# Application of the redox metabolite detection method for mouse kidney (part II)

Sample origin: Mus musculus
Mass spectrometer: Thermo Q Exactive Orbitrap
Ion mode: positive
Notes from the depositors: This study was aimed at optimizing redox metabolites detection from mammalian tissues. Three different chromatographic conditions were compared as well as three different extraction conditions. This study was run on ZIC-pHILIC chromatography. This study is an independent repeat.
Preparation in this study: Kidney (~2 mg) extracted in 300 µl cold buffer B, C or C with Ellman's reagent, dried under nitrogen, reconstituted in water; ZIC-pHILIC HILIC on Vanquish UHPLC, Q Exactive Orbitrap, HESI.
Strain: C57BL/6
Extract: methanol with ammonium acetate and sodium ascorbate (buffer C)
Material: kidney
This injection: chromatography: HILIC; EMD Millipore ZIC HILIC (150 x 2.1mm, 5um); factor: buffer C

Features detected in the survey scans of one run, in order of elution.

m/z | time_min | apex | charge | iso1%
194.081 | 2.74 | 1.3e6 | - | -
171.101 | 2.74 | 7.2e5 | - | -
258.070 | 2.74 | 2.9e5 | - | -
281.222 | 2.74 | 2.3e5 | - | -
193.097 | 2.74 | 1.7e5 | - | -
239.139 | 2.76 | 7.7e5 | - | -
221.025 | 2.76 | 6.2e5 | - | -
127.112 | 2.76 | 5.4e5 | - | -
160.097 | 2.76 | 5.1e5 | - | -
316.139 | 2.76 | 1.7e5 | - | -
207.159 | 2.76 | 1.7e5 | - | -
205.079 | 2.76 | 1.7e5 | - | -
269.159 | 2.76 | 1.7e5 | - | -
153.091 | 2.76 | 1.5e5 | - | -
250.111 | 2.78 | 5.3e5 | - | -
270.098 | 2.78 | 2.0e5 | - | -
285.144 | 2.78 | 2.0e5 | - | -
320.243 | 2.78 | 1.1e5 | - | -
242.103 | 2.81 | 3.4e5 | - | -
193.042 | 2.81 | 2.8e5 | - | -
221.036 | 2.81 | 2.3e5 | - | -
128.071 | 2.81 | 1.8e5 | - | -
786.657 | 2.81 | 1.6e5 | - | -
412.321 | 2.83 | 7.8e5 | 1 | 30
402.131 | 2.83 | 5.2e5 | - | -
159.117 | 2.83 | 3.8e5 | - | -
572.489 | 2.83 | 2.3e5 | - | -
200.128 | 2.83 | 1.7e5 | - | -
370.295 | 2.83 | 1.2e5 | - | -
256.073 | 2.86 | 8.4e5 | - | -
196.154 | 2.86 | 7.5e5 | - | -
240.106 | 2.86 | 6.1e5 | - | -
218.139 | 2.86 | 2.0e5 | - | -
744.555 | 2.86 | 1.3e5 | - | -
750.542 | 2.86 | 1.2e5 | - | -
188.055 | 2.88 | 1.1e6 | - | -
295.168 | 2.88 | 1.1e6 | 1 | 16
269.095 | 2.88 | 8.2e5 | - | -
164.037 | 2.88 | 3.3e5 | - | -
205.086 | 2.88 | 3.3e5 | - | -
217.154 | 2.88 | 2.4e5 | - | -
404.128 | 2.88 | 2.1e5 | - | -
202.107 | 2.88 | 1.9e5 | - | -
737.579 | 2.88 | 1.8e5 | - | -
280.048 | 2.88 | 1.8e5 | - | -
133.086 | 2.88 | 1.4e5 | - | -
251.123 | 2.91 | 1.2e6 | - | -
431.129 | 2.91 | 8.0e5 | - | -
89.060 | 2.91 | 3.3e5 | - | -
452.108 | 2.91 | 2.1e5 | - | -
186.149 | 2.91 | 1.5e5 | - | -
403.135 | 2.91 | 1.3e5 | - | -
904.830 | 2.91 | 1.1e5 | - | -
174.022 | 2.91 | 9.7e4 | - | -
158.081 | 2.93 | 3.2e5 | - | -
143.107 | 2.93 | 1.3e5 | - | -
123.055 | 2.96 | 7.6e5 | - | -
100.076 | 2.96 | 2.1e5 | - | -
610.184 | 2.96 | 1.3e5 | - | -
183.113 | 2.96 | 1.3e5 | - | -
263.106 | 2.96 | 1.2e5 | - | -
298.096 | 2.98 | 9.6e5 | - | -
187.053 | 2.98 | 7.2e5 | - | -
181.061 | 2.98 | 5.8e5 | - | -
204.069 | 2.98 | 4.9e5 | - | -
236.128 | 2.98 | 3.5e5 | - | -
632.171 | 2.98 | 2.1e5 | - | -
116.071 | 2.98 | 2.0e5 | - | -
263.069 | 2.98 | 1.9e5 | - | -
374.063 | 2.98 | 1.5e5 | - | -
328.011 | 2.98 | 1.1e5 | - | -
185.117 | 2.98 | 1.1e5 | - | -
449.132 | 2.98 | 9.4e4 | - | -
192.069 | 3.01 | 3.9e5 | - | -
400.115 | 3.01 | 3.5e5 | - | -
105.033 | 3.01 | 3.4e5 | - | -
233.059 | 3.01 | 2.5e5 | - | -
167.107 | 3.01 | 2.3e5 | - | -
171.138 | 3.01 | 1.6e5 | - | -
198.113 | 3.01 | 1.5e5 | - | -
311.115 | 3.01 | 1.1e5 | - | -
449.346 | 3.01 | 8.6e4 | - | -
124.087 | 3.03 | 9.1e5 | - | -
144.102 | 3.03 | 3.2e5 | - | -
292.165 | 3.03 | 2.1e5 | - | -
259.201 | 3.03 | 1.9e5 | - | -
251.185 | 3.03 | 1.6e5 | - | -
168.077 | 3.03 | 1.5e5 | - | -
245.095 | 3.03 | 1.2e5 | - | -
225.123 | 3.03 | 1.0e5 | - | -
190.050 | 3.06 | 3.3e5 | - | -
208.154 | 3.06 | 1.4e5 | - | -
230.102 | 3.06 | 1.4e5 | - | -
569.343 | 3.06 | 1.3e5 | - | -
320.163 | 3.06 | 1.2e5 | - | -
123.049 | 3.08 | 1.0e6 | - | -
304.211 | 3.08 | 3.4e5 | - | -
330.227 | 3.08 | 2.8e5 | - | -
238.075 | 3.08 | 2.7e5 | - | -
436.160 | 3.08 | 2.7e5 | - | -
